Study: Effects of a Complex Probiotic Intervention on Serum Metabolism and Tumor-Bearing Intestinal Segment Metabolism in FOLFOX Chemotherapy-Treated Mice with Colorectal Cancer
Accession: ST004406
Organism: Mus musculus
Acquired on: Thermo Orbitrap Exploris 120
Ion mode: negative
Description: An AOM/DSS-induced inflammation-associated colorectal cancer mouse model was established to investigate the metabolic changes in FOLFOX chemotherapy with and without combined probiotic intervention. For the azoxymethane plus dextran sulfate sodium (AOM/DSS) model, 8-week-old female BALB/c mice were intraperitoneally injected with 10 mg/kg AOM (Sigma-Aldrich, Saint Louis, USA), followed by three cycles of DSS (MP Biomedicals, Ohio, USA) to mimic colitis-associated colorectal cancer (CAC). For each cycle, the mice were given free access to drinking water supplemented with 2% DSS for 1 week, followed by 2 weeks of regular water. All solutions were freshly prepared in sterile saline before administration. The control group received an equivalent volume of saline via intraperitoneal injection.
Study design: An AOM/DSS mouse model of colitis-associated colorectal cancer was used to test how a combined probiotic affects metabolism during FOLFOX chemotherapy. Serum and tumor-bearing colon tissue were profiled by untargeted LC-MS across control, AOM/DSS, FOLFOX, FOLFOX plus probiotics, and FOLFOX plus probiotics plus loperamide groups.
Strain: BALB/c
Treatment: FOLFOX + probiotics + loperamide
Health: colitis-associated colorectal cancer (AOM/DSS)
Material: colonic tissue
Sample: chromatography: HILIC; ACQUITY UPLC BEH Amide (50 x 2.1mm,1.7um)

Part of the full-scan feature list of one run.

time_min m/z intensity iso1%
1.29 356.074 1.4e5 -
1.30 794.544 1.1e6 48
1.30 277.155 1.0e6 -
1.30 792.528 9.7e5 49
1.30 140.986 9.3e5 -
1.30 304.895 8.4e5 -
1.30 288.921 8.0e5 -
1.30 286.924 7.7e5 -
1.30 816.529 7.6e5 48
1.30 147.029 7.4e5 -
1.30 161.008 7.2e5 -
1.30 300.073 6.9e5 -
1.30 266.921 6.6e5 -
1.30 315.001 6.4e5 -
1.30 820.558 6.3e5 77
1.30 183.015 5.9e5 -
1.30 267.072 5.4e5 -
1.30 268.919 4.7e5 -
1.30 766.509 4.5e5 53
1.30 208.963 4.4e5 -
1.30 306.892 4.3e5 -
1.30 228.015 4.2e5 -
1.30 479.276 3.9e5 -
1.30 322.068 3.8e5 -
1.30 250.947 3.8e5 -
1.30 282.895 3.2e5 -
1.30 845.563 3.1e5 -
1.30 257.067 3.1e5 -
1.30 290.918 3.0e5 -
1.30 318.872 3.0e5 -
1.30 846.564 2.9e5 -
1.30 240.019 2.9e5 -
1.30 284.892 2.9e5 -
1.30 96.969 2.7e5 -
1.30 146.866 2.5e5 -
1.30 163.840 2.5e5 -
1.30 244.939 2.4e5 -
1.30 632.932 2.1e5 -
1.30 768.521 2.0e5 -
1.30 244.022 1.9e5 -
